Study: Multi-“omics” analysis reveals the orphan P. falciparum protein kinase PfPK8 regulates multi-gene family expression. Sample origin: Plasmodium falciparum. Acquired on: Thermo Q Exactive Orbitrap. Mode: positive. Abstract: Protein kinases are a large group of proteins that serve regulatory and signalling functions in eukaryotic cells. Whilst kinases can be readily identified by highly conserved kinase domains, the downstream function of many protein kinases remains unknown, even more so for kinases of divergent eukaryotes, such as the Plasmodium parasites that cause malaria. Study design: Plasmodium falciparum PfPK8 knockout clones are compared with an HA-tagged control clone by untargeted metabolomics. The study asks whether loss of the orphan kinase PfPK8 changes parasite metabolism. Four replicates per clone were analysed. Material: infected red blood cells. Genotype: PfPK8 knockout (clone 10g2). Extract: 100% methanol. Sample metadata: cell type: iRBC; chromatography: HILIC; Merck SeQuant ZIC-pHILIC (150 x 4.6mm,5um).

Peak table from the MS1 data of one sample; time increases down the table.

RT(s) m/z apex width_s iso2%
709 206.139 1.3e5 9 -
710 112.050 8.6e5 13 -
710 340.225 3.5e5 12 -
710 188.128 2.8e5 41 -
710 282.049 1.5e5 9 -
710 294.181 1.4e5 5 -
710 157.086 1.3e5 26 -
711 429.193 4.1e5 15 -
711 487.178 3.1e5 10 -
711 266.075 2.7e5 12 -
711 742.302 1.9e5 14 -
711 293.057 1.3e5 15 -
712 858.380 1.7e5 14 -
712 340.192 1.3e5 19 -
713 320.164 1.4e5 7 -
714 248.124 5.5e5 20 -
714 293.136 2.8e5 22 -
714 328.134 2.3e5 47 -
714 229.080 2.0e5 13 -
714 334.186 1.6e5 37 -
714 260.169 1.4e5 6 -
714 302.566 1.3e5 6 -
714 302.899 1.3e5 14 -
715 380.113 3.6e5 13 -
715 100.112 2.2e5 29 -
715 320.091 1.8e5 38 -
715 351.251 1.8e5 4 -
716 720.320 6.7e5 14 -
717 207.098 8.3e5 16 -
717 228.118 5.1e5 14 -
717 340.216 4.1e5 15 -
717 213.077 1.8e5 13 -
717 213.160 1.7e5 36 -
717 453.277 1.6e5 24 -
717 162.076 1.4e5 27 -
717 452.360 1.3e5 12 -
717 186.136 1.3e5 15 -
717 161.081 1.3e5 19 -
717 731.356 1.3e5 14 -
717 177.623 1.2e5 7 -
718 234.077 4.5e5 80 -
718 110.071 1.9e5 16 -
718 402.094 1.7e5 16 -
718 339.119 1.6e5 17 -
719 245.186 3.2e5 101 -
719 213.123 3.1e5 50 -
719 246.134 3.0e5 33 -
719 299.711 2.9e5 43 -
719 172.170 2.6e5 101 -
719 380.148 2.6e5 15 -
719 262.129 2.2e5 37 -
719 192.138 1.9e5 160 -
719 348.756 1.9e5 8 -
719 195.122 1.6e5 31 -
719 249.096 1.4e5 15 -
719 138.055 1.3e5 32 -
719 334.260 1.3e5 11 -
719 90.055 1.2e5 8 -
720 104.071 1.0e6 97 -
720 133.072 2.2e5 64 -
720 361.171 2.1e5 25 -
720 441.210 1.5e5 7 -
720 85.064 1.3e5 57 -
720 359.229 1.3e5 8 -
721 362.086 2.0e5 14 -
722 270.145 2.8e5 29 -
722 150.027 1.7e5 34 -
722 204.087 1.7e5 27 -
722 396.706 1.5e5 14 -
722 419.316 1.3e5 20 -
726 147.076 9.1e5 13 -
726 167.034 4.1e5 41 -
726 156.077 3.1e5 33 -
726 297.120 2.9e5 12 -
726 205.069 2.6e5 37 -
726 340.315 2.2e5 15 -
726 169.058 1.8e5 11 -
726 373.252 1.3e5 72 -
726 294.207 1.2e5 12 -
727 100.112 1.8e5 7 -
727 371.167 1.3e5 9 -
728 289.049 6.9e5 37 -
728 300.204 3.1e5 14 -
728 405.570 2.5e5 8 -
728 307.060 1.9e5 27 -
728 194.085 1.5e5 22 -
728 356.757 1.3e5 7 -
730 810.133 2.7e5 11 -
731 506.225 8.8e5 14 -
731 449.689 1.7e5 18 -
732 887.561 1.9e5 14 -
732 195.065 1.3e5 14 -
732 682.520 1.2e5 6 -
733 218.113 3.8e5 14 -
733 340.225 3.0e5 21 -
733 212.078 1.7e5 6 -
734 507.228 2.5e5 15 -
734 177.091 1.5e5 27 -
735 247.129 9.7e5 14 -
735 243.109 5.2e5 16 -
